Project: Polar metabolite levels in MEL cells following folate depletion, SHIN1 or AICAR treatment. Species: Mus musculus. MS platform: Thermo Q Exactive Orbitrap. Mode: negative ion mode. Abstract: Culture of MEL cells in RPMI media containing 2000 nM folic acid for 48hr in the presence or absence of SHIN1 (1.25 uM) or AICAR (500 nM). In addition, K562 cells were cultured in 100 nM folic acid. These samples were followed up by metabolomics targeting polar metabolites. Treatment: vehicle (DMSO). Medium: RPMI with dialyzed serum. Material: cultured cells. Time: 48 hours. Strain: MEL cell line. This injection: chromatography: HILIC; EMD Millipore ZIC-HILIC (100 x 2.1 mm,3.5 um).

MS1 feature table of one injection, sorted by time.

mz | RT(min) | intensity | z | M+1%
365.072 | 4.31 | 6.1e4 | - | -
477.099 | 4.34 | 6.5e5 | 1 | 17
270.025 | 4.34 | 2.3e5 | - | -
365.036 | 4.34 | 1.4e5 | - | -
290.051 | 4.34 | 9.2e4 | - | -
213.040 | 4.34 | 6.1e4 | - | -
127.003 | 4.36 | 8.0e5 | - | -
195.041 | 4.36 | 4.2e5 | - | -
359.073 | 4.36 | 4.2e5 | - | -
178.051 | 4.36 | 4.0e5 | - | -
332.062 | 4.36 | 2.0e5 | - | -
305.015 | 4.36 | 1.2e5 | - | -
523.110 | 4.36 | 8.5e4 | - | -
485.085 | 4.36 | 8.5e4 | - | -
233.030 | 4.36 | 8.1e4 | - | -
279.035 | 4.36 | 7.0e4 | - | -
198.104 | 4.36 | 6.1e4 | - | -
71.014 | 4.38 | 9.3e5 | - | -
74.025 | 4.38 | 1.3e5 | - | -
177.030 | 4.38 | 1.2e5 | - | -
165.067 | 4.38 | 1.0e5 | - | -
322.067 | 4.38 | 9.8e4 | - | -
125.996 | 4.41 | 2.0e5 | - | -
75.002 | 4.41 | 1.5e5 | - | -
75.020 | 4.41 | 1.1e5 | - | -
227.201 | 4.41 | 6.5e4 | - | -
317.062 | 4.43 | 2.6e5 | - | -
100.004 | 4.43 | 1.4e5 | - | -
399.041 | 4.43 | 1.0e5 | - | -
305.062 | 4.43 | 8.7e4 | - | -
141.006 | 4.43 | 6.8e4 | - | -
142.996 | 4.46 | 3.2e5 | - | -
439.036 | 4.46 | 1.4e5 | - | -
161.028 | 4.46 | 1.3e5 | - | -
393.031 | 4.46 | 1.1e5 | - | -
442.055 | 4.46 | 1.1e5 | - | -
351.020 | 4.46 | 9.7e4 | - | -
439.099 | 4.46 | 9.7e4 | - | -
444.094 | 4.46 | 6.4e4 | - | -
423.078 | 4.48 | 2.0e5 | - | -
71.011 | 4.48 | 1.6e5 | - | -
311.051 | 4.48 | 1.3e5 | - | -
112.999 | 4.48 | 1.2e5 | - | -
344.098 | 4.48 | 8.9e4 | - | -
343.078 | 4.50 | 1.0e5 | - | -
129.038 | 4.50 | 9.4e4 | - | -
158.034 | 4.50 | 7.1e4 | - | -
115.003 | 4.53 | 7.1e5 | - | -
304.067 | 4.53 | 3.3e5 | - | -
445.090 | 4.53 | 1.9e5 | - | -
357.074 | 4.53 | 1.7e5 | - | -
559.116 | 4.53 | 1.1e5 | - | -
263.004 | 4.53 | 7.8e4 | - | -
112.985 | 4.53 | 6.9e4 | - | -
441.052 | 4.55 | 4.8e5 | - | -
353.036 | 4.55 | 3.4e5 | - | -
154.994 | 4.55 | 9.6e4 | - | -
259.093 | 4.55 | 8.5e4 | - | -
135.971 | 4.57 | 2.1e5 | - | -
207.014 | 4.57 | 1.8e5 | - | -
171.077 | 4.57 | 1.5e5 | - | -
314.091 | 4.57 | 1.2e5 | - | -
247.009 | 4.57 | 7.9e4 | - | -
158.017 | 4.57 | 7.4e4 | - | -
308.991 | 4.60 | 6.1e5 | - | -
347.023 | 4.60 | 4.3e5 | - | -
319.047 | 4.60 | 3.2e5 | - | -
88.988 | 4.60 | 2.8e5 | - | -
228.996 | 4.60 | 2.7e5 | - | -
188.020 | 4.60 | 2.6e5 | - | -
89.021 | 4.60 | 2.5e5 | - | -
157.011 | 4.60 | 2.2e5 | - | -
139.001 | 4.60 | 1.6e5 | - | -
278.023 | 4.60 | 1.5e5 | - | -
127.015 | 4.60 | 1.3e5 | - | -
466.083 | 4.60 | 1.1e5 | - | -
350.073 | 4.60 | 1.1e5 | - | -
215.056 | 4.60 | 1.1e5 | - | -
319.077 | 4.60 | 8.4e4 | - | -
128.968 | 4.60 | 7.8e4 | - | -
289.037 | 4.62 | 5.7e5 | - | -
203.019 | 4.62 | 3.8e5 | - | -
273.025 | 4.62 | 3.4e5 | - | -
380.083 | 4.62 | 2.6e5 | - | -
361.022 | 4.62 | 2.0e5 | - | -
85.999 | 4.62 | 1.1e5 | - | -
418.080 | 4.62 | 7.8e4 | - | -
258.985 | 4.62 | 7.4e4 | - | -
115.999 | 4.65 | 6.3e5 | - | -
237.025 | 4.65 | 5.3e5 | - | -
394.964 | 4.65 | 3.6e5 | - | -
347.042 | 4.65 | 2.7e5 | - | -
254.030 | 4.65 | 2.4e5 | - | -
288.929 | 4.65 | 1.7e5 | - | -
288.042 | 4.65 | 1.6e5 | - | -
281.051 | 4.65 | 1.3e5 | - | -
257.981 | 4.65 | 9.3e4 | - | -
185.012 | 4.65 | 9.1e4 | - | -
332.030 | 4.65 | 8.1e4 | - | -
331.011 | 4.67 | 6.4e5 | - | -
